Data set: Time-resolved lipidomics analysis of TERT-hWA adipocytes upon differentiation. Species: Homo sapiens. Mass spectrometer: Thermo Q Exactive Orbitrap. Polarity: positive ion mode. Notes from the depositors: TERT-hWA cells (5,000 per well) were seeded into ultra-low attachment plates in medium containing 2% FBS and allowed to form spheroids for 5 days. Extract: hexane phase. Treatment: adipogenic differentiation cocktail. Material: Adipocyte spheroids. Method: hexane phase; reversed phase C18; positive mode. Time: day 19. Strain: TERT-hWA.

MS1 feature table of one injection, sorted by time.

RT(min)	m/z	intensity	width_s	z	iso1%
4.53	340.2120	2.6e4	86	-	-
4.53	283.1906	2.0e4	29	-	-
4.53	457.2778	2.0e4	129	-	-
4.53	390.7991	2.0e4	62	-	-
4.53	432.2811	1.9e4	22	-	-
4.58	392.3737	1.7e5	22	1	24
4.58	393.2893	1.4e5	30	1	24
4.58	347.3157	9.7e4	13	-	-
4.58	491.3745	6.4e4	48	2	65
4.58	513.3881	6.4e4	78	2	59
4.58	430.4092	4.2e4	97	-	-
4.58	498.2776	4.1e4	116	-	-
4.58	372.3475	2.5e4	51	-	-
4.58	271.1154	2.1e4	48	-	-
4.58	324.2016	2.0e4	35	-	-
4.58	674.7749	1.9e4	21	-	-
4.62	408.3110	9.5e4	121	1	36
4.62	480.3896	2.8e4	43	-	-
4.62	362.2171	2.4e4	30	-	-
4.62	767.0256	2.3e4	30	-	-
4.62	510.4369	2.0e4	22	-	-
4.67	469.3618	4.8e4	48	2	67
4.67	407.3331	3.4e4	75	-	-
4.67	498.8279	3.2e4	216	-	-
4.67	659.9837	2.5e4	51	-	-
4.67	876.6620	2.4e4	37	-	-
4.67	629.3702	2.3e4	234	-	-
4.67	356.3161	2.2e4	43	-	-
4.67	336.2382	2.1e4	24	-	-
4.67	305.2518	1.9e4	24	-	-
4.71	348.3474	1.4e5	27	-	-
4.71	303.2896	1.3e5	16	-	-
4.71	304.8946	1.2e5	331	-	-
4.71	325.2715	5.4e4	22	-	-
4.71	447.3483	4.8e4	89	-	-
4.71	416.8130	4.0e4	460	-	-
4.71	346.0097	2.6e4	258	-	-
4.71	293.1733	2.3e4	75	-	-
4.71	408.7812	2.2e4	32	-	-
4.71	364.2567	2.0e4	24	-	-
